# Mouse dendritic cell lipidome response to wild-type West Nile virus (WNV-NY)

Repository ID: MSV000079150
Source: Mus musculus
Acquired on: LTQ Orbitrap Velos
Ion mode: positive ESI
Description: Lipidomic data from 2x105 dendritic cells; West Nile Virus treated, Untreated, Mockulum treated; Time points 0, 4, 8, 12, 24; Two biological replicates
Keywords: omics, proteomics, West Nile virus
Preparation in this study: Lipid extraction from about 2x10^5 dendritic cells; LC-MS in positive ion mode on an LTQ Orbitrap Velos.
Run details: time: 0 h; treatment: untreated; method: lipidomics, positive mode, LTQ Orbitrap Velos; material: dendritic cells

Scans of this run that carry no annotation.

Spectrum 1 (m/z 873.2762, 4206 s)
| Product m/z | Relative intensity (%) |
| ---: | ---: |
| 309.2706 | 40 |
| 479.4134 | 12 |
| 577.7391 | 12 |
| 588.5623 | 11 |
| 589.8023 | 18 |
| 593.0633 | 17 |
| 619.0397 | 10 |
| 778.9651 | 11 |
| 783.8026 | 12 |
| 810.7836 | 14 |
| 812.9342 | 19 |
| 813.7795 | 11 |
| 838.0699 | 13 |
| 843.5287 | 27 |
| 854.9288 | 100 |
| 855.8799 | 58 |
| 856.7633 | 58 |
| 864.5836 | 10 |

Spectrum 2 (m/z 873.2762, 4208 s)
| Product m/z | Relative intensity (%) |
| ---: | ---: |
| 309.3458 | 13 |
| 377.3404 | 10 |
| 519.3835 | 15 |
| 561.4924 | 8 |
| 575.7285 | 18 |
| 600.0525 | 12 |
| 601.6364 | 17 |
| 616.6653 | 9 |
| 631.1644 | 8 |
| 659.5685 | 10 |
| 813.6488 | 33 |
| 814.7947 | 10 |
| 827.5103 | 14 |
| 829.2330 | 8 |
| 843.2716 | 9 |
| 854.8231 | 68 |
| 855.8987 | 100 |
| 856.8943 | 17 |

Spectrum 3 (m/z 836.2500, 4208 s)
| Product m/z | Relative intensity (%) |
| ---: | ---: |
| 149.0464 | 55 |
| 184.0751 | 71 |
| 221.0869 | 39 |
| 225.0452 | 28 |
| 239.0977 | 32 |
| 299.0659 | 42 |
| 300.0648 | 28 |
| 301.0620 | 48 |
| 355.0736 | 44 |
| 356.0739 | 55 |
| 357.0714 | 100 |
| 358.0698 | 28 |
| 359.0393 | 24 |
| 359.0561 | 23 |
| 361.0297 | 27 |
| 652.6064 | 76 |
| 653.6107 | 30 |
| 776.6067 | 29 |

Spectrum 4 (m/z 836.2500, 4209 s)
| Product m/z | Relative intensity (%) |
| ---: | ---: |
| 281.0616 | 13 |
| 283.1082 | 24 |
| 355.1312 | 39 |
| 356.1109 | 36 |
| 357.0885 | 76 |
| 358.1445 | 40 |
| 359.0703 | 17 |
| 437.3875 | 28 |
| 465.5054 | 14 |
| 493.5410 | 14 |
| 507.5010 | 20 |
| 521.6179 | 20 |
| 549.6150 | 14 |
| 563.5834 | 21 |
| 776.7021 | 100 |
| 777.7086 | 71 |
| 817.9060 | 18 |
| 819.0747 | 36 |

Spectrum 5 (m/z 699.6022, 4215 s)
| Product m/z | Relative intensity (%) |
| ---: | ---: |
| 357.2941 | 40 |
| 375.2686 | 19 |
| 385.3582 | 3 |
| 429.3201 | 100 |
| 681.6260 | 65 |

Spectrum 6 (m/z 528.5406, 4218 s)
| Product m/z | Relative intensity (%) |
| ---: | ---: |
| 91.0719 | 55 |
| 109.1017 | 80 |
| 157.1450 | 60 |
| 193.2226 | 59 |
| 223.7881 | 53 |
| 263.9458 | 74 |
| 298.9170 | 100 |
| 305.1049 | 57 |
| 323.8479 | 65 |
| 418.2950 | 62 |
| 455.9225 | 57 |
| 474.8450 | 62 |

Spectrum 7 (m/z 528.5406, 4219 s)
| Product m/z | Relative intensity (%) |
| ---: | ---: |
| 203.1853 | 7 |
| 219.2240 | 7 |
| 330.3083 | 6 |
| 401.4688 | 6 |
| 416.3034 | 6 |
| 417.4795 | 10 |
| 465.3741 | 10 |
| 468.4491 | 5 |
| 469.3695 | 7 |
| 471.6586 | 5 |
| 472.4067 | 6 |
| 473.4874 | 13 |
| 483.5245 | 9 |
| 500.6026 | 5 |
| 510.3893 | 55 |
| 511.5406 | 100 |
| 512.5417 | 7 |
| 519.7365 | 6 |

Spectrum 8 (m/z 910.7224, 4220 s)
| Product m/z | Relative intensity (%) |
| ---: | ---: |
| 493.5886 | 9 |
| 525.3833 | 9 |
| 608.8358 | 14 |
| 623.8401 | 10 |
| 636.5621 | 9 |
| 641.4717 | 9 |
| 657.3824 | 24 |
| 658.3059 | 14 |
| 701.1553 | 14 |
| 773.7512 | 13 |
| 822.9985 | 15 |
| 831.7798 | 16 |
| 847.8707 | 13 |
| 855.6006 | 9 |
| 865.9572 | 9 |
| 876.0653 | 8 |
| 892.7797 | 100 |
| 893.8547 | 30 |

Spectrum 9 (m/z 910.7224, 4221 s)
| Product m/z | Relative intensity (%) |
| ---: | ---: |
| 335.3365 | 13 |
| 405.0744 | 13 |
| 447.0262 | 17 |
| 469.4981 | 10 |
| 568.9398 | 14 |
| 609.8018 | 20 |
| 637.6735 | 20 |
| 646.9219 | 15 |
| 701.2634 | 12 |
| 808.9948 | 10 |
| 817.6080 | 21 |
| 833.7723 | 10 |
| 847.7756 | 21 |
| 850.7484 | 23 |
| 851.8184 | 10 |
| 852.5117 | 10 |
| 893.0024 | 100 |
| 893.9746 | 38 |

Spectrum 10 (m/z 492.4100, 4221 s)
| Product m/z | Relative intensity (%) |
| ---: | ---: |
| 109.1026 | 54 |
| 115.8814 | 37 |
| 132.8305 | 42 |
| 187.7799 | 37 |
| 191.0578 | 40 |
| 198.7869 | 41 |
| 228.2337 | 100 |
| 269.2179 | 38 |
| 282.2808 | 89 |
| 287.8533 | 38 |
| 297.7717 | 41 |
| 344.2059 | 40 |
| 423.0708 | 36 |
| 450.9816 | 34 |

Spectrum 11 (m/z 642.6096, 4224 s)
| Product m/z | Relative intensity (%) |
| ---: | ---: |
| 283.1354 | 4 |
| 341.3083 | 100 |
| 369.4535 | 4 |
| 607.6411 | 87 |
| 624.6788 | 20 |
| 625.5819 | 34 |

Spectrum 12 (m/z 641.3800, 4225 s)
| Product m/z | Relative intensity (%) |
| ---: | ---: |
| 195.0079 | 81 |
| 283.3325 | 54 |
| 312.3665 | 9 |
| 327.3265 | 9 |
| 379.3200 | 24 |
| 389.3876 | 21 |
| 407.4816 | 11 |
| 452.5399 | 14 |
| 494.7480 | 8 |
| 578.6257 | 9 |
| 583.6198 | 29 |
| 584.4770 | 8 |
| 585.6079 | 33 |
| 604.6706 | 9 |
| 609.5391 | 8 |
| 622.7706 | 44 |
| 623.6824 | 100 |
| 624.5024 | 71 |

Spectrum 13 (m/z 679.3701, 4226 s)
| Product m/z | Relative intensity (%) |
| ---: | ---: |
| 309.2555 | 11 |
| 310.2704 | 13 |
| 408.3087 | 11 |
| 480.0427 | 8 |
| 497.5056 | 12 |
| 507.4883 | 10 |
| 548.7772 | 8 |
| 551.6077 | 7 |
| 554.1231 | 8 |
| 567.4921 | 8 |
| 589.7567 | 8 |
| 605.7101 | 10 |
| 607.6778 | 26 |
| 623.5979 | 7 |
| 660.9827 | 47 |
| 661.7205 | 100 |
| 662.5165 | 80 |
| 663.1354 | 8 |

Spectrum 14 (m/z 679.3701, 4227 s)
| Product m/z | Relative intensity (%) |
| ---: | ---: |
| 184.1411 | 6 |
| 253.3157 | 5 |
| 423.4240 | 10 |
| 437.3822 | 10 |
| 441.0109 | 5 |
| 479.5070 | 8 |
| 507.6727 | 10 |
| 574.8370 | 6 |
| 589.8076 | 5 |
| 591.5222 | 5 |
| 595.5167 | 6 |
| 605.2571 | 5 |
| 607.5795 | 16 |
| 621.7491 | 11 |
| 623.5884 | 29 |
| 661.0070 | 16 |
| 661.7281 | 100 |
| 662.7260 | 53 |

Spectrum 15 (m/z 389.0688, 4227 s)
| Product m/z | Relative intensity (%) |
| ---: | ---: |
| 95.0866 | 73 |
| 98.8761 | 52 |
| 119.0869 | 94 |
| 142.1156 | 47 |
| 178.1390 | 51 |
| 222.2466 | 47 |
| 257.8485 | 50 |
| 295.2243 | 72 |
| 312.0875 | 100 |
| 371.2513 | 56 |

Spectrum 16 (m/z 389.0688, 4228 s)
| Product m/z | Relative intensity (%) |
| ---: | ---: |
| 195.2370 | 5 |
| 228.1267 | 3 |
| 248.2081 | 4 |
| 329.2162 | 8 |
| 331.3859 | 6 |
| 332.8298 | 10 |
| 347.4215 | 3 |
| 371.1093 | 100 |
| 372.2681 | 22 |

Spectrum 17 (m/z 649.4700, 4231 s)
| Product m/z | Relative intensity (%) |
| ---: | ---: |
| 347.2545 | 6 |
| 348.2827 | 6 |
| 385.3424 | 7 |
| 386.3254 | 10 |
| 441.4438 | 52 |
| 442.3826 | 100 |
| 443.3410 | 13 |
| 536.4506 | 3 |
| 591.5380 | 5 |
| 592.5236 | 44 |
| 593.4976 | 8 |
| 649.4761 | 50 |

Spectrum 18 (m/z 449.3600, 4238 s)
| Product m/z | Relative intensity (%) |
| ---: | ---: |
| 95.0864 | 59 |
| 97.1020 | 82 |
| 109.1027 | 51 |
| 111.1178 | 49 |
| 123.1177 | 45 |
| 135.1178 | 37 |
| 137.1336 | 50 |
| 149.0247 | 100 |
| 150.0281 | 60 |
| 151.0286 | 34 |
| 215.7751 | 31 |
| 250.2645 | 34 |
| 255.0066 | 40 |

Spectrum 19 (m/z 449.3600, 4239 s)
| Product m/z | Relative intensity (%) |
| ---: | ---: |
| 99.1160 | 28 |
| 141.1651 | 92 |
| 142.1775 | 65 |
| 143.0737 | 22 |
| 149.0199 | 8 |
| 150.0257 | 5 |
| 247.1254 | 5 |
| 289.0840 | 44 |
| 290.1441 | 81 |
| 291.1248 | 100 |
| 307.2078 | 6 |
| 308.1482 | 38 |
| 309.1897 | 40 |
| 377.3756 | 5 |
| 393.2986 | 5 |
| 413.6939 | 9 |
| 431.4810 | 59 |
| 432.4098 | 14 |

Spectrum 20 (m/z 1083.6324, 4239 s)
| Product m/z | Relative intensity (%) |
| ---: | ---: |
| 859.3771 | 8 |
| 915.4421 | 19 |
| 971.5051 | 100 |
| 1027.5684 | 17 |

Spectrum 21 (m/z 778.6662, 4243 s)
| Product m/z | Relative intensity (%) |
| ---: | ---: |
| 452.4914 | 13 |
| 731.7008 | 5 |
| 743.6271 | 100 |
| 760.7495 | 13 |
| 761.7258 | 17 |

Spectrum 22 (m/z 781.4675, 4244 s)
| Product m/z | Relative intensity (%) |
| ---: | ---: |
| 339.9551 | 19 |
| 389.4087 | 51 |
| 407.3938 | 100 |
| 746.4849 | 3 |
| 763.1605 | 4 |
| 764.3730 | 30 |

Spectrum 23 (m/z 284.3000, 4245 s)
| Product m/z | Relative intensity (%) |
| ---: | ---: |
| 111.1173 | 4 |
| 158.1748 | 16 |
| 167.1541 | 3 |
| 193.2305 | 4 |
| 199.2534 | 3 |
| 210.1810 | 3 |
| 247.2574 | 5 |
| 248.2539 | 39 |
| 249.2348 | 58 |
| 256.2945 | 14 |
| 266.2623 | 45 |
| 267.2576 | 100 |

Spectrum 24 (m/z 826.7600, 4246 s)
| Product m/z | Relative intensity (%) |
| ---: | ---: |
| 413.4091 | 44 |
| 423.4735 | 46 |
| 427.4503 | 20 |
| 441.4547 | 34 |
| 451.5171 | 54 |
| 479.5373 | 40 |
| 552.6945 | 19 |
| 553.5377 | 21 |
| 581.5391 | 18 |
| 663.8818 | 14 |
| 665.6885 | 24 |
| 721.7603 | 23 |
| 749.8265 | 22 |
| 763.7695 | 19 |
| 791.6379 | 100 |
| 807.9948 | 25 |
| 808.9061 | 54 |
| 809.8129 | 75 |

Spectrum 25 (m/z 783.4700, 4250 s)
| Product m/z | Relative intensity (%) |
| ---: | ---: |
| 184.0518 | 5 |
| 339.9644 | 20 |
| 340.9617 | 15 |
| 341.9592 | 20 |
| 389.4324 | 54 |
| 390.3824 | 22 |
| 407.4480 | 100 |
| 408.4312 | 53 |
| 409.4419 | 92 |
| 469.4492 | 32 |
| 470.4864 | 12 |
| 509.5509 | 5 |
| 510.4372 | 4 |
| 723.5726 | 5 |
| 727.6663 | 4 |
| 764.3235 | 4 |
| 765.0786 | 18 |
| 766.2480 | 89 |

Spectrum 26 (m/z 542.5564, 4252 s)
| Product m/z | Relative intensity (%) |
| ---: | ---: |
| 219.1564 | 5 |
| 243.1902 | 4 |
| 276.2252 | 4 |
| 291.2913 | 4 |
| 368.4256 | 6 |
| 444.4553 | 4 |
| 466.1160 | 4 |
| 472.3818 | 4 |
| 479.5809 | 4 |
| 482.3132 | 8 |
| 493.8047 | 4 |
| 495.4027 | 33 |
| 507.4609 | 33 |
| 514.8459 | 5 |
| 524.4170 | 43 |
| 525.4341 | 100 |
| 526.3194 | 5 |
| 534.5299 | 5 |

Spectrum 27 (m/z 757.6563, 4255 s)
| Product m/z | Relative intensity (%) |
| ---: | ---: |
| 281.1133 | 7 |
| 471.4810 | 5 |
| 503.0694 | 8 |
| 505.3707 | 16 |
| 563.5492 | 5 |
| 627.3984 | 7 |
| 645.2983 | 7 |
| 669.5648 | 6 |
| 685.7283 | 11 |
| 697.6307 | 9 |
| 699.0244 | 14 |
| 699.7314 | 80 |
| 711.9131 | 5 |
| 715.5076 | 7 |
| 721.8313 | 10 |
| 738.8032 | 19 |
| 739.7891 | 100 |
| 740.7823 | 10 |

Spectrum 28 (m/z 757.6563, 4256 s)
| Product m/z | Relative intensity (%) |
| ---: | ---: |
| 195.0294 | 10 |
| 281.0284 | 24 |
| 321.0519 | 13 |
| 429.1595 | 15 |
| 463.0119 | 6 |
| 484.4546 | 7 |
| 503.2329 | 23 |
| 505.4971 | 18 |
| 520.0891 | 7 |
| 685.5515 | 13 |
| 688.1442 | 13 |
| 697.8624 | 12 |
| 699.6564 | 99 |
| 711.5396 | 7 |
| 729.8229 | 12 |
| 738.8376 | 27 |
| 739.8824 | 100 |
| 740.9935 | 20 |

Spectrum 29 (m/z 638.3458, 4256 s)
| Product m/z | Relative intensity (%) |
| ---: | ---: |
| 283.2662 | 7 |
| 311.2967 | 7 |
| 337.0266 | 5 |
| 393.0905 | 10 |
| 394.0934 | 10 |
| 525.1844 | 9 |
| 526.1878 | 33 |
| 581.2474 | 17 |
| 582.2512 | 100 |

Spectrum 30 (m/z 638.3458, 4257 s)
| Product m/z | Relative intensity (%) |
| ---: | ---: |
| 526.2559 | 3 |
| 581.3001 | 18 |
| 582.3066 | 100 |
| 583.3209 | 4 |
| 620.6204 | 6 |
| 621.4404 | 16 |

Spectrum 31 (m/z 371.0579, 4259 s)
| Product m/z | Relative intensity (%) |
| ---: | ---: |
| 195.0113 | 20 |
| 203.0965 | 3 |
| 268.9738 | 4 |
| 294.9790 | 12 |
| 310.9593 | 7 |
| 328.9680 | 100 |
| 353.0625 | 17 |
| 355.1353 | 9 |

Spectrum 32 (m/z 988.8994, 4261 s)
| Product m/z | Relative intensity (%) |
| ---: | ---: |
| 356.0789 | 17 |
| 383.3293 | 15 |
| 387.1095 | 12 |
| 549.6241 | 18 |
| 604.3232 | 14 |
| 689.7039 | 18 |
| 736.5542 | 14 |
| 794.9064 | 13 |
| 815.7778 | 20 |
| 834.9995 | 14 |
| 838.6865 | 11 |
| 907.6670 | 34 |
| 923.7365 | 37 |
| 930.7856 | 12 |
| 952.7357 | 13 |
| 953.7057 | 80 |
| 970.9839 | 100 |
| 971.9714 | 31 |

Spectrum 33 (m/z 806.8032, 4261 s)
| Product m/z | Relative intensity (%) |
| ---: | ---: |
| 93.1153 | 16 |
| 126.0260 | 16 |
| 128.1081 | 23 |
| 142.1248 | 25 |
| 152.0085 | 28 |
| 184.0750 | 97 |
| 195.0386 | 38 |
| 219.1756 | 25 |
| 296.7569 | 21 |
| 370.1769 | 100 |
| 371.0520 | 51 |
| 424.6652 | 15 |
| 427.7910 | 17 |
| 429.4271 | 16 |
| 588.3452 | 56 |
| 728.2138 | 18 |
| 799.6627 | 18 |

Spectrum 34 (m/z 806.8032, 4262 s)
| Product m/z | Relative intensity (%) |
| ---: | ---: |
| 370.1403 | 26 |
| 371.1727 | 16 |
| 479.4679 | 15 |
| 507.5861 | 12 |
| 521.4913 | 20 |
| 535.5825 | 72 |
| 536.7369 | 14 |
| 547.6339 | 19 |
| 549.6138 | 21 |
| 555.4080 | 14 |
| 588.3434 | 53 |
| 661.0061 | 17 |
| 750.2098 | 13 |
| 760.8816 | 10 |
| 761.7018 | 11 |
| 771.7593 | 51 |
| 788.8547 | 68 |
| 789.7932 | 100 |

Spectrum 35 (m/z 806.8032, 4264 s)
| Product m/z | Relative intensity (%) |
| ---: | ---: |
| 370.2510 | 25 |
| 507.5477 | 28 |
| 509.5986 | 13 |
| 521.6133 | 19 |
| 533.6840 | 13 |
| 535.6085 | 52 |
| 549.7229 | 15 |
| 550.5354 | 15 |
| 563.6146 | 13 |
| 564.6202 | 14 |
| 588.4750 | 29 |
| 589.4557 | 16 |
| 747.5614 | 10 |
| 750.5551 | 25 |
| 771.8917 | 34 |
| 788.7216 | 43 |
| 789.8423 | 100 |
| 806.7954 | 64 |

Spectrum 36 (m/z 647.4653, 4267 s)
| Product m/z | Relative intensity (%) |
| ---: | ---: |
| 347.1591 | 7 |
| 385.2711 | 12 |
| 441.3218 | 100 |
| 442.3018 | 14 |
| 591.4335 | 32 |
| 592.4333 | 7 |
| 629.7757 | 9 |

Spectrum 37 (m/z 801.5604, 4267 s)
| Product m/z | Relative intensity (%) |
| ---: | ---: |
| 95.0867 | 5 |
| 109.1019 | 4 |
| 137.1326 | 4 |
| 156.1930 | 4 |
| 166.9646 | 3 |
| 184.0751 | 100 |
| 185.0798 | 5 |
| 195.0378 | 8 |
| 219.1758 | 28 |
| 269.3311 | 3 |
| 282.7008 | 3 |
| 322.6940 | 3 |
| 394.4746 | 4 |
| 447.7115 | 3 |
| 451.5399 | 4 |
| 511.0699 | 4 |
| 560.5584 | 3 |
| 783.8104 | 7 |

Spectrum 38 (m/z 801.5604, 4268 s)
| Product m/z | Relative intensity (%) |
| ---: | ---: |
| 184.0612 | 5 |
| 203.0993 | 6 |
| 219.1064 | 100 |
| 549.5280 | 5 |
| 560.1843 | 3 |
| 728.4976 | 7 |
| 765.8770 | 5 |
| 782.7507 | 8 |
| 783.8278 | 35 |
| 784.5142 | 25 |

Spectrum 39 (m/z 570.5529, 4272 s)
| Product m/z | Relative intensity (%) |
| ---: | ---: |
| 157.1831 | 16 |
| 371.2434 | 7 |
| 402.7141 | 6 |
| 431.2329 | 7 |
| 451.5030 | 62 |
| 465.5028 | 51 |
| 479.5487 | 47 |
| 493.5697 | 100 |
| 498.5424 | 6 |
| 510.7909 | 6 |
| 512.4534 | 7 |
| 514.4280 | 18 |
| 515.2993 | 7 |
| 521.8412 | 8 |
| 535.5637 | 8 |
| 552.5336 | 74 |
| 553.5308 | 93 |
| 554.5533 | 7 |

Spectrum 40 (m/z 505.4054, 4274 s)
| Product m/z | Relative intensity (%) |
| ---: | ---: |
| 108.0456 | 100 |
| 109.1035 | 28 |
| 191.0178 | 21 |
| 236.8538 | 19 |
| 282.3354 | 22 |
| 338.8040 | 21 |
| 382.2635 | 19 |
| 392.7177 | 20 |
| 416.3526 | 20 |
| 489.0988 | 26 |

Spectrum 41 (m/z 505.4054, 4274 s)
| Product m/z | Relative intensity (%) |
| ---: | ---: |
| 207.1484 | 6 |
| 227.1001 | 8 |
| 251.2129 | 6 |
| 253.2076 | 9 |
| 357.2043 | 7 |
| 433.4529 | 13 |
| 435.5255 | 8 |
| 446.3496 | 9 |
| 463.4705 | 8 |
| 464.2894 | 7 |
| 469.5527 | 8 |
| 476.7140 | 14 |
| 478.2800 | 10 |
| 486.5957 | 8 |
| 487.5433 | 100 |
| 488.3628 | 97 |
| 489.2786 | 13 |
| 496.7791 | 12 |

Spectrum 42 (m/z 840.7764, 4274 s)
| Product m/z | Relative intensity (%) |
| ---: | ---: |
| 184.0749 | 26 |
| 423.4276 | 3 |
| 451.4554 | 7 |
| 522.2653 | 9 |
| 523.2642 | 15 |
| 551.3015 | 3 |
| 762.5154 | 5 |
| 763.5123 | 37 |
| 774.5480 | 5 |
| 775.5507 | 100 |
| 781.5170 | 6 |

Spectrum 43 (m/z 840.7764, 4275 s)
| Product m/z | Relative intensity (%) |
| ---: | ---: |
| 423.4433 | 4 |
| 427.3443 | 4 |
| 455.3513 | 4 |
| 553.6885 | 3 |
| 567.6425 | 3 |
| 665.5803 | 4 |
| 693.6377 | 4 |
| 707.7924 | 3 |
| 762.7094 | 3 |
| 763.6417 | 48 |
| 764.6945 | 4 |
| 775.7788 | 6 |
| 777.8799 | 5 |
| 792.7769 | 5 |
| 793.6499 | 100 |
| 805.8359 | 7 |
| 822.8896 | 13 |
| 823.7671 | 14 |

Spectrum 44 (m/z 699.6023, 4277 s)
| Product m/z | Relative intensity (%) |
| ---: | ---: |
| 269.2531 | 6 |
| 357.3181 | 43 |
| 375.3358 | 15 |
| 429.3459 | 100 |
| 681.6743 | 52 |

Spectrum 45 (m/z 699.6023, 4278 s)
| Product m/z | Relative intensity (%) |
| ---: | ---: |
| 269.2678 | 4 |
| 357.2815 | 33 |
| 375.3146 | 11 |
| 429.3647 | 100 |
| 681.6723 | 45 |

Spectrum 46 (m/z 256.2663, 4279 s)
| Product m/z | Relative intensity (%) |
| ---: | ---: |
| 71.0190 | 7 |
| 88.1100 | 14 |
| 100.0607 | 11 |
| 127.0464 | 7 |
| 128.1270 | 11 |
| 179.0800 | 6 |
| 179.9581 | 15 |
| 182.1809 | 8 |
| 193.0985 | 12 |
| 196.1659 | 39 |
| 198.2242 | 19 |
| 199.1668 | 12 |
| 211.0446 | 10 |
| 213.0765 | 9 |
| 220.1369 | 24 |
| 228.2663 | 21 |
| 238.1795 | 100 |
| 239.1845 | 45 |

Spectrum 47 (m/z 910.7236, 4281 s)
| Product m/z | Relative intensity (%) |
| ---: | ---: |
| 311.2105 | 10 |
| 476.9821 | 10 |
| 507.4899 | 12 |
| 601.6079 | 12 |
| 607.7092 | 10 |
| 608.7886 | 12 |
| 626.6938 | 14 |
| 628.6807 | 13 |
| 657.6132 | 11 |
| 658.4480 | 19 |
| 701.5098 | 16 |
| 831.5742 | 12 |
| 852.8656 | 10 |
| 853.7637 | 11 |
| 863.6157 | 21 |
| 882.7568 | 11 |
| 892.9844 | 100 |
| 893.9312 | 26 |

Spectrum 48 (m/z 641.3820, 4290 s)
| Product m/z | Relative intensity (%) |
| ---: | ---: |
| 194.9617 | 100 |
| 267.1702 | 7 |
| 389.3913 | 40 |
| 405.3649 | 11 |
| 407.3552 | 6 |
| 424.7277 | 8 |
| 466.6631 | 6 |
| 543.8242 | 5 |
| 581.4338 | 8 |
| 582.3859 | 9 |
| 583.6210 | 7 |
| 585.5292 | 8 |
| 591.6418 | 8 |
| 605.7205 | 9 |
| 622.6438 | 26 |
| 623.6862 | 67 |
| 624.5935 | 28 |
| 630.1873 | 5 |

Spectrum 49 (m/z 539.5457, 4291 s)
| Product m/z | Relative intensity (%) |
| ---: | ---: |
| 282.3487 | 7 |
| 467.5440 | 17 |
| 521.5735 | 100 |
| 522.5406 | 9 |

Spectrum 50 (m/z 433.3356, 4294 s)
| Product m/z | Relative intensity (%) |
| ---: | ---: |
| 99.1043 | 18 |
| 127.0794 | 68 |
| 141.0705 | 69 |
| 148.9812 | 19 |
| 208.9091 | 5 |
| 210.8708 | 10 |
| 275.1097 | 100 |
| 289.2000 | 73 |
| 293.1122 | 34 |
| 307.2683 | 25 |
| 318.9775 | 10 |
| 320.9442 | 51 |
| 322.8802 | 38 |
| 323.9597 | 5 |
| 377.1269 | 22 |
| 391.1427 | 4 |
| 415.3756 | 48 |
| 416.3742 | 22 |

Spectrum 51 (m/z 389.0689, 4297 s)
| Product m/z | Relative intensity (%) |
| ---: | ---: |
| 95.0864 | 100 |
| 97.1205 | 59 |
| 109.1021 | 75 |
| 112.1060 | 52 |
| 119.0872 | 83 |
| 123.1183 | 86 |
| 147.0987 | 58 |
| 149.9063 | 58 |
| 158.9020 | 75 |
| 174.1257 | 53 |
| 192.9441 | 55 |
| 271.1102 | 53 |
| 312.0872 | 75 |
| 326.7149 | 67 |
| 349.8626 | 55 |

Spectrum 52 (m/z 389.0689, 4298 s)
| Product m/z | Relative intensity (%) |
| ---: | ---: |
| 137.0256 | 7 |
| 195.0443 | 4 |
| 277.2516 | 3 |
| 305.1878 | 4 |
| 307.0785 | 3 |
| 315.2155 | 4 |
| 329.2549 | 3 |
| 331.3262 | 5 |
| 333.2203 | 4 |
| 353.3115 | 3 |
| 370.4001 | 10 |
| 371.1784 | 100 |
| 372.3170 | 17 |

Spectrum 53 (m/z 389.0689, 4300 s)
| Product m/z | Relative intensity (%) |
| ---: | ---: |
| 149.0735 | 5 |
| 277.3073 | 4 |
| 279.2190 | 3 |
| 287.2704 | 5 |
| 312.2939 | 3 |
| 318.8469 | 3 |
| 329.2533 | 4 |
| 333.1530 | 15 |
| 343.1819 | 4 |
| 370.4530 | 16 |
| 371.2311 | 100 |
| 372.1853 | 45 |
| 372.9856 | 8 |

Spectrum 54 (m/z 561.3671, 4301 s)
| Product m/z | Relative intensity (%) |
| ---: | ---: |
| 311.3007 | 4 |
| 407.3918 | 4 |
| 409.4817 | 5 |
| 425.4945 | 4 |
| 448.3900 | 3 |
| 473.6531 | 3 |
| 477.4933 | 6 |
| 491.6578 | 6 |
| 493.4070 | 57 |
| 494.3941 | 10 |
| 501.4842 | 8 |
| 505.4405 | 4 |
| 510.9278 | 4 |
| 525.6002 | 4 |
| 542.7168 | 3 |
| 543.6304 | 100 |
| 544.4963 | 13 |

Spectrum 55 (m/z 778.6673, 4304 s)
| Product m/z | Relative intensity (%) |
| ---: | ---: |
| 731.5920 | 6 |
| 743.6136 | 100 |
| 760.8490 | 13 |
| 761.6967 | 20 |

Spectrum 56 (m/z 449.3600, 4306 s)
| Product m/z | Relative intensity (%) |
| ---: | ---: |
| 99.1218 | 30 |
| 100.1271 | 23 |
| 141.0894 | 91 |
| 142.1267 | 94 |
| 143.1734 | 17 |
| 149.0524 | 9 |
| 150.0776 | 9 |
| 289.2366 | 44 |
| 290.1788 | 99 |
| 291.1655 | 100 |
| 307.3264 | 16 |
| 308.2459 | 40 |
| 309.2619 | 58 |
| 389.2377 | 24 |
| 403.4438 | 10 |
| 421.0101 | 8 |
| 431.4397 | 97 |
| 432.4230 | 23 |

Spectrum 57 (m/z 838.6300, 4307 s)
| Product m/z | Relative intensity (%) |
| ---: | ---: |
| 184.0751 | 5 |
| 268.9811 | 3 |
| 297.0134 | 4 |
| 299.0277 | 5 |
| 521.2646 | 26 |
| 549.2976 | 8 |
| 761.5125 | 32 |
| 773.5493 | 100 |
| 779.5249 | 4 |

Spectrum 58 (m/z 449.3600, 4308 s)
| Product m/z | Relative intensity (%) |
| ---: | ---: |
| 100.1210 | 18 |
| 141.1140 | 83 |
| 150.0901 | 8 |
| 289.2935 | 41 |
| 290.2095 | 88 |
| 291.1809 | 100 |
| 307.2051 | 24 |
| 308.1921 | 46 |
| 309.2682 | 33 |
| 391.4190 | 7 |
| 393.2594 | 15 |
| 407.3098 | 8 |
| 413.4603 | 13 |
| 420.6970 | 12 |
| 430.5171 | 12 |
| 431.4464 | 85 |
| 432.4653 | 10 |
| 433.2400 | 9 |

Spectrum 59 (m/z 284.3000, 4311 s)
| Product m/z | Relative intensity (%) |
| ---: | ---: |
| 136.1252 | 4 |
| 157.1433 | 5 |
| 158.0973 | 17 |
| 172.1590 | 4 |
| 214.2025 | 3 |
| 223.1117 | 4 |
| 228.2578 | 4 |
| 248.2036 | 25 |
| 249.3153 | 56 |
| 256.3059 | 15 |
| 266.2435 | 41 |
| 267.2648 | 100 |

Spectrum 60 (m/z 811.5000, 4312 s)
| Product m/z | Relative intensity (%) |
| ---: | ---: |
| 340.0461 | 22 |
| 341.0721 | 11 |
| 342.1314 | 13 |
| 417.4572 | 62 |
| 418.4722 | 25 |
| 419.4518 | 54 |
| 435.4892 | 100 |
| 436.4526 | 74 |
| 437.4790 | 85 |
| 537.5454 | 15 |
| 538.6167 | 10 |
| 551.6991 | 8 |
| 552.6768 | 7 |
| 751.5073 | 15 |
| 764.6733 | 9 |
| 792.9076 | 19 |
| 793.7639 | 38 |
| 794.4823 | 54 |

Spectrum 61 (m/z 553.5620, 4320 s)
| Product m/z | Relative intensity (%) |
| ---: | ---: |
| 199.2284 | 3 |
| 353.3665 | 3 |
| 423.4737 | 3 |
| 481.5898 | 24 |
| 493.4614 | 4 |
| 495.4919 | 5 |
| 497.3889 | 6 |
| 509.5640 | 4 |
| 535.5760 | 100 |
| 536.6766 | 27 |

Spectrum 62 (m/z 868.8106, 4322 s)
| Product m/z | Relative intensity (%) |
| ---: | ---: |
| 423.4513 | 36 |
| 427.4136 | 75 |
| 451.4979 | 63 |
| 455.4236 | 64 |
| 469.5454 | 33 |
| 483.4169 | 28 |
| 507.6949 | 57 |
| 511.5928 | 23 |
| 595.7124 | 45 |
| 707.7361 | 26 |
| 721.7222 | 23 |
| 735.8011 | 41 |
| 791.8635 | 69 |
| 806.0405 | 26 |
| 821.6827 | 42 |
| 833.9700 | 30 |
| 850.9292 | 100 |
| 851.8259 | 83 |

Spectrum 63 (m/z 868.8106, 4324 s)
| Product m/z | Relative intensity (%) |
| ---: | ---: |
| 427.3886 | 61 |
| 451.5315 | 100 |
| 455.5064 | 67 |
| 483.4539 | 49 |
| 507.5350 | 57 |
| 652.0260 | 25 |
| 677.8134 | 27 |
| 693.8375 | 41 |
| 707.7153 | 48 |
| 721.7921 | 45 |
| 735.8157 | 30 |
| 791.8416 | 56 |
| 805.8724 | 49 |
| 809.3295 | 31 |
| 821.8319 | 30 |
| 833.8466 | 32 |
| 851.0441 | 80 |
| 852.0576 | 39 |

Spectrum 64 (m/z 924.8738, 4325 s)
| Product m/z | Relative intensity (%) |
| ---: | ---: |
| 463.2604 | 11 |
| 516.1003 | 13 |
| 539.8317 | 9 |
| 567.6276 | 15 |
| 625.8428 | 10 |
| 637.7540 | 12 |
| 651.1107 | 11 |
| 670.6979 | 14 |
| 679.7375 | 14 |
| 695.5730 | 9 |
| 703.5099 | 14 |
| 774.9825 | 10 |
| 836.9011 | 8 |
| 850.0237 | 9 |
| 882.9119 | 9 |
| 895.6407 | 10 |
| 907.0717 | 100 |
| 907.9840 | 27 |

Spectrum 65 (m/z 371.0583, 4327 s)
| Product m/z | Relative intensity (%) |
| ---: | ---: |
| 195.0403 | 25 |
| 269.0024 | 4 |
| 287.0305 | 4 |
| 295.0072 | 10 |
| 311.0657 | 8 |
| 329.0143 | 100 |
| 353.0953 | 19 |
| 355.1204 | 10 |

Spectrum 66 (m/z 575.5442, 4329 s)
| Product m/z | Relative intensity (%) |
| ---: | ---: |
| 129.0325 | 5 |
| 237.2114 | 6 |
| 282.2949 | 13 |
| 289.3369 | 6 |
| 294.3274 | 9 |
| 321.3755 | 6 |
| 323.1691 | 19 |
| 339.2816 | 14 |
| 417.4968 | 5 |
| 424.0562 | 5 |
| 432.4256 | 5 |
| 515.4760 | 12 |
| 517.5643 | 7 |
| 525.7561 | 15 |
| 539.6188 | 6 |
| 548.3869 | 7 |
| 557.6060 | 100 |
| 558.6476 | 47 |

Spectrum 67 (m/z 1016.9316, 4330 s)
| Product m/z | Relative intensity (%) |
| ---: | ---: |
| 360.3415 | 28 |
| 602.7015 | 31 |
| 637.6295 | 19 |
| 638.7749 | 25 |
| 761.0876 | 31 |
| 803.4103 | 39 |
| 809.5659 | 19 |
| 956.8275 | 29 |
| 958.1934 | 42 |
| 970.2571 | 25 |
| 972.2073 | 28 |
| 973.3997 | 21 |
| 978.7220 | 34 |
| 981.1414 | 23 |
| 984.5835 | 22 |
| 989.5989 | 44 |
| 998.9662 | 100 |
| 999.9774 | 28 |

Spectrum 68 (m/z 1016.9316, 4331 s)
| Product m/z | Relative intensity (%) |
| ---: | ---: |
| 251.2207 | 6 |
| 413.1253 | 4 |
| 463.5437 | 4 |
| 491.4646 | 4 |
| 507.5339 | 6 |
| 621.5439 | 5 |
| 703.6409 | 6 |
| 792.7307 | 5 |
| 834.5455 | 4 |
| 840.8479 | 7 |
| 869.8207 | 10 |
| 903.0050 | 4 |
| 943.5829 | 4 |
| 954.1637 | 5 |
| 987.5643 | 7 |
| 998.9491 | 25 |
| 999.8018 | 25 |
| 1016.9255 | 100 |

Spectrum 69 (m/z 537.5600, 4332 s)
| Product m/z | Relative intensity (%) |
| ---: | ---: |
| 253.3100 | 3 |
| 281.2766 | 23 |
| 282.2365 | 6 |
| 299.3179 | 8 |
| 309.3181 | 4 |
| 444.4526 | 5 |
| 462.4992 | 23 |
| 463.4952 | 7 |
| 464.5195 | 3 |
| 481.5883 | 14 |
| 482.5558 | 100 |
| 483.5320 | 31 |
| 504.1737 | 4 |
| 519.4788 | 8 |
| 520.1690 | 10 |

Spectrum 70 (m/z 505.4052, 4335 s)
| Product m/z | Relative intensity (%) |
| ---: | ---: |
| 177.1042 | 6 |
| 209.1360 | 10 |
| 217.1864 | 7 |
| 227.2398 | 10 |
| 235.2788 | 23 |
| 253.1404 | 7 |
| 263.1310 | 11 |
| 281.3054 | 9 |
| 365.4203 | 7 |
| 389.4439 | 12 |
| 444.5132 | 7 |
| 447.2241 | 7 |
| 462.9819 | 6 |
| 469.4275 | 8 |
| 487.4502 | 100 |
| 488.3522 | 71 |
| 489.3094 | 7 |
| 491.9696 | 6 |

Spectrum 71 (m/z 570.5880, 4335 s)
| Product m/z | Relative intensity (%) |
| ---: | ---: |
| 177.1759 | 6 |
| 273.0835 | 6 |
| 283.2116 | 7 |
| 403.4042 | 7 |
| 431.0853 | 23 |
| 465.3921 | 6 |
| 493.3354 | 6 |
| 498.3843 | 7 |
| 508.4306 | 6 |
| 510.4241 | 12 |
| 511.3863 | 8 |
| 514.3807 | 18 |
| 534.4836 | 6 |
| 535.4506 | 19 |
| 536.3352 | 10 |
| 552.5385 | 90 |
| 553.5346 | 100 |
| 554.5011 | 14 |

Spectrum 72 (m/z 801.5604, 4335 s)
| Product m/z | Relative intensity (%) |
| ---: | ---: |
| 93.8594 | 4 |
| 97.1017 | 5 |
| 109.1016 | 5 |
| 155.1930 | 4 |
| 157.8052 | 4 |
| 171.1320 | 4 |
| 181.8879 | 4 |
| 184.0752 | 100 |
| 195.0373 | 10 |
| 219.1762 | 53 |
| 226.8850 | 4 |
| 261.0268 | 5 |
| 312.0614 | 5 |
| 313.0601 | 7 |
| 498.5357 | 4 |
| 501.7788 | 5 |
| 621.2408 | 4 |
| 783.8012 | 6 |

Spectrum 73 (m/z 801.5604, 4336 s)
| Product m/z | Relative intensity (%) |
| ---: | ---: |
| 203.1606 | 8 |
| 219.1396 | 100 |
| 219.7883 | 6 |
| 548.4497 | 4 |
| 560.2719 | 4 |
| 728.5201 | 7 |
| 782.8750 | 5 |
| 783.9917 | 30 |
| 784.6926 | 18 |

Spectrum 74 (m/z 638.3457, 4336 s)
| Product m/z | Relative intensity (%) |
| ---: | ---: |
| 95.0860 | 4 |
| 109.1021 | 4 |
| 133.1037 | 3 |
| 147.1182 | 11 |
| 148.1216 | 6 |
| 239.0499 | 7 |
| 283.2653 | 5 |
| 311.2963 | 4 |
| 337.0268 | 48 |
| 338.0302 | 25 |
| 393.0900 | 44 |
| 394.0932 | 36 |
| 469.1229 | 6 |
| 470.1242 | 14 |
| 525.1844 | 22 |
| 526.1882 | 69 |
| 581.2473 | 15 |
| 582.2512 | 100 |
